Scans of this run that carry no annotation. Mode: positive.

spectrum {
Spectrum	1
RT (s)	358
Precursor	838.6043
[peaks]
184.0741   12.0
780.5490   100.0
838.6025   13.9
}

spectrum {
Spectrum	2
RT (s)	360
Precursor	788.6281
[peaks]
184.0726   22.2
603.5292   8.2
647.4987   6.0
728.5596   0.7
730.5323   12.1
770.6183   1.1
780.5454   1.9
788.6208   100.0
}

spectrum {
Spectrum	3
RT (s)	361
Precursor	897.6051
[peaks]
184.0725   19.0
703.5704   100.0
897.5970   16.9
}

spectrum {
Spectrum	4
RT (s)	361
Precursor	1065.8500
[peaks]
184.0716   18.0
542.4852   6.0
666.4775   19.2
703.5684   100.0
704.5611   5.6
725.5510   81.2
1065.8507   16.8
}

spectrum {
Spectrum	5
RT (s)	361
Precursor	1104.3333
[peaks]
184.0718   14.8
542.5048   6.0
619.4645   3.3
666.4537   3.6
666.4855   14.9
703.5711   99.8
704.5601   7.1
705.5849   4.9
725.5515   100.0
726.5510   15.6
779.5362   5.0
780.5488   10.6
802.5138   12.6
802.5539   8.0
1104.3245   60.4
}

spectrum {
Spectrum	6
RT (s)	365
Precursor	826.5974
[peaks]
184.0727   12.6
768.5486   100.0
826.5944   37.4
}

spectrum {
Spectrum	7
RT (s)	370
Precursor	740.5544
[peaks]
184.0741   11.4
557.5101   1.5
599.5007   46.5
681.4969   3.0
729.5790   1.5
740.5475   100.0
}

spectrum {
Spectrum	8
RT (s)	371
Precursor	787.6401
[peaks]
184.0733   30.8
727.5634   10.8
729.5840   100.0
}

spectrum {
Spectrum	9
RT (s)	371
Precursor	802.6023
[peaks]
184.0735   18.4
219.1729   3.2
619.4637   26.4
743.4608   22.2
744.5504   100.0
}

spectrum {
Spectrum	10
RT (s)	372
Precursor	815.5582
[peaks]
184.0731   16.7
630.5524   13.2
756.5527   7.9
757.5529   100.0
806.5640   12.8
807.5708   11.2
}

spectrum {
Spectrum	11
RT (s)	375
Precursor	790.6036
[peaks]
184.0730   16.9
369.3510   4.0
732.5497   100.0
790.5936   22.9
}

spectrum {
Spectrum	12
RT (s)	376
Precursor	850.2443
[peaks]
184.0724   5.8
221.0853   1.3
223.0670   3.1
266.9991   2.7
281.0501   8.1
297.0901   1.6
299.0636   1.6
341.0160   10.2
355.0687   36.7
371.1004   28.0
373.0781   1.4
415.0349   1.7
429.0839   13.0
445.1129   17.7
463.1303   1.1
503.0992   5.4
519.1295   4.5
519.1483   1.3
577.1113   2.8
593.1764   1.7
791.5939   2.2
792.5925   1.2
806.5562   4.7
815.2133   13.4
832.5743   1.4
850.2450   100.0
}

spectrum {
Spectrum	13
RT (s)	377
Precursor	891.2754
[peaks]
59.0631   3.1
184.0739   11.4
832.5798   36.0
833.5807   100.0
891.2704   57.3
}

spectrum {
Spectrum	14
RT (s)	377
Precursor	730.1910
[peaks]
184.0745   100.0
185.0768   8.3
}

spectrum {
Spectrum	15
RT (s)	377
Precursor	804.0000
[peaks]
184.0740   60.5
185.0770   5.7
621.4807   6.2
745.4832   7.4
782.5656   90.8
783.5676   100.0
784.5728   37.1
}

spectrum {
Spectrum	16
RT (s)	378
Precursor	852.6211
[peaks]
184.0737   15.8
645.4810   3.2
794.5678   100.0
807.5505   8.8
}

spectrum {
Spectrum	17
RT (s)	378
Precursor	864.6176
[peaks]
184.0744   10.9
806.5665   100.0
864.6109   20.3
}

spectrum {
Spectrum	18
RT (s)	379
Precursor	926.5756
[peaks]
184.0720   11.9
732.5504   100.0
782.5718   5.2
783.5684   4.1
926.5793   24.7
}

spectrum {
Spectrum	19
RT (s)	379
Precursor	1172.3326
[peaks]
184.0729   11.4
621.4755   6.7
721.4584   3.9
745.4801   7.5
745.5655   3.7
758.5661   42.9
770.5472   7.1
770.5821   8.6
780.5480   50.4
782.5644   87.6
783.5432   3.5
783.5793   8.6
784.5757   4.6
804.5468   100.0
805.5426   10.1
806.5573   3.8
1044.1860   3.0
1172.3328   35.3
}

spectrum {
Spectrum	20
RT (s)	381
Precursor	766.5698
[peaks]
184.0731   31.4
580.5369   2.5
581.5385   2.5
623.5023   2.3
624.5025   2.8
625.5076   22.4
732.5469   2.1
758.5664   70.3
766.5675   100.0
}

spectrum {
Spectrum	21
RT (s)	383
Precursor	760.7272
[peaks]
86.0978   3.2
125.0000   7.1
184.0728   100.0
185.0758   57.8
186.0776   33.5
758.1311   13.7
}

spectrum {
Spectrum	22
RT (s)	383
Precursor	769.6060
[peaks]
184.0729   5.6
579.5301   11.2
580.5349   100.0
721.4759   3.5
752.5453   7.3
758.5650   22.3
759.5698   3.1
}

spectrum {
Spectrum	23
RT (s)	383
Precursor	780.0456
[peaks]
184.0730   52.1
185.0755   6.5
597.4800   4.9
721.4783   6.0
758.5648   68.5
759.5676   100.0
760.5687   45.4
}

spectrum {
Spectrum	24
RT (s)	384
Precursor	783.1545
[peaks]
124.9996   5.8
184.0727   100.0
185.0756   13.8
781.0528   3.3
}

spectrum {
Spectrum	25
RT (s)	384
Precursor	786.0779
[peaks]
125.0005   4.0
184.0727   100.0
185.0764   38.3
186.0770   25.7
187.0801   3.6
}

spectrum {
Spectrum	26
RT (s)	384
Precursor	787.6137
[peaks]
184.0729   67.6
185.0753   20.5
186.0767   17.4
187.0807   7.2
758.5661   100.0
759.5660   13.3
782.5667   98.1
783.5781   7.7
785.0545   3.0
}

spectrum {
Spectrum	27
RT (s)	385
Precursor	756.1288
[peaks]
184.0729   100.0
185.0773   3.1
734.5593   3.4
}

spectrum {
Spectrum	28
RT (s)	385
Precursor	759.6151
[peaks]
86.0980   4.9
125.0003   11.4
184.0729   100.0
184.8504   5.5
184.9626   6.5
185.0754   40.9
496.3370   4.0
497.3403   5.8
576.5042   3.5
757.1343   23.3
}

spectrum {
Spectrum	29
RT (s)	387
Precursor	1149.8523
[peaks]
184.0726   11.6
758.5658   100.0
759.5676   50.2
760.5690   3.3
780.5466   3.4
781.5485   4.0
782.5647   50.1
783.5685   25.3
}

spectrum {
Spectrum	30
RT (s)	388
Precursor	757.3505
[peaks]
184.0729   100.0
185.0780   8.7
599.5065   23.5
732.5516   6.6
}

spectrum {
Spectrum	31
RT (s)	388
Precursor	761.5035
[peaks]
184.0734   100.0
185.0763   46.1
186.0775   34.3
187.0800   4.6
759.1292   5.4
}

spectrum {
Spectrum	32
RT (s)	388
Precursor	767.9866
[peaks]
184.0733   28.2
185.0760   3.8
579.5336   5.5
758.5657   74.5
759.5701   100.0
760.5735   37.3
}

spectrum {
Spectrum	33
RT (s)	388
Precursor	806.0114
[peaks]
184.0732   100.0
185.0762   5.0
622.4849   7.2
623.4951   5.3
746.4784   6.6
747.4773   4.3
760.5714   3.6
780.5514   3.9
782.5640   6.0
783.5698   14.4
784.5823   43.5
785.5814   45.0
786.5674   3.2
786.5938   9.7
}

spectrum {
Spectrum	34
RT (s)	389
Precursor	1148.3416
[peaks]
184.0720   7.5
721.4741   6.7
746.5725   4.4
758.5627   84.4
759.5675   6.7
780.5452   100.0
781.5526   5.9
782.5625   4.2
1148.3387   25.9
}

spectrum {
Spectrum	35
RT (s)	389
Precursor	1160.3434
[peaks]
184.0731   10.6
597.4793   3.5
720.5507   3.9
743.6053   4.1
746.5712   5.6
758.5659   79.2
759.5752   7.0
760.5681   3.6
770.5588   3.4
780.5478   100.0
781.5515   19.6
782.5656   46.9
783.5792   4.7
784.5815   4.4
785.5841   3.4
804.5441   48.2
1160.3347   59.1
}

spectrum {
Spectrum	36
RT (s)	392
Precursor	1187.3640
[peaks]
184.0728   14.9
746.5571   4.6
758.5609   41.6
759.5705   12.0
780.5455   8.3
781.5469   10.3
782.5653   39.0
783.5652   8.2
784.5797   60.3
785.5874   17.6
786.5909   5.1
804.5425   3.3
805.5516   3.4
806.5590   33.2
807.5660   15.2
808.5762   100.0
809.5787   18.6
810.5845   5.7
830.5602   11.5
831.5594   6.3
832.5629   3.3
1187.3517   31.2
}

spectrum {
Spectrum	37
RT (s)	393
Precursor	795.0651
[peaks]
146.9804   4.3
184.0733   100.0
185.0762   10.5
579.5339   14.8
597.4930   8.1
599.4963   3.6
621.4832   3.4
622.4910   5.6
623.4971   6.6
626.5159   3.2
647.4949   10.5
648.5006   7.8
721.4698   8.9
722.4730   4.1
746.4657   6.0
746.5708   3.3
748.4971   4.2
758.5680   48.6
759.5709   45.9
760.5790   4.1
771.4898   8.2
772.5074   4.3
780.5476   64.9
781.5515   45.1
782.5621   52.7
783.5622   26.0
784.5828   72.1
785.5823   98.1
786.5888   95.4
787.5930   64.3
788.5988   18.3
790.5641   8.7
795.0608   32.2
}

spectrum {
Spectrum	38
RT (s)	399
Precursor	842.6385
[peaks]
184.0730   11.9
784.5792   100.0
842.6321   13.7
}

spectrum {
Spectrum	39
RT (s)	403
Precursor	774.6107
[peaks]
184.0736   100.0
185.0766   28.1
186.0778   10.2
385.2737   55.4
390.2769   25.5
508.2812   4.0
633.5215   16.0
758.5647   3.8
759.5748   3.2
772.0961   4.7
772.5868   3.6
}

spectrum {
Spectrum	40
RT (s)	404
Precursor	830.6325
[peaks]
184.0732   13.1
647.4980   6.5
771.4879   7.1
772.5824   100.0
}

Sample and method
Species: Homo sapiens
Material: fasted plasma
Method: positive mode QTOF
Clinical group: healthy control
Dataset: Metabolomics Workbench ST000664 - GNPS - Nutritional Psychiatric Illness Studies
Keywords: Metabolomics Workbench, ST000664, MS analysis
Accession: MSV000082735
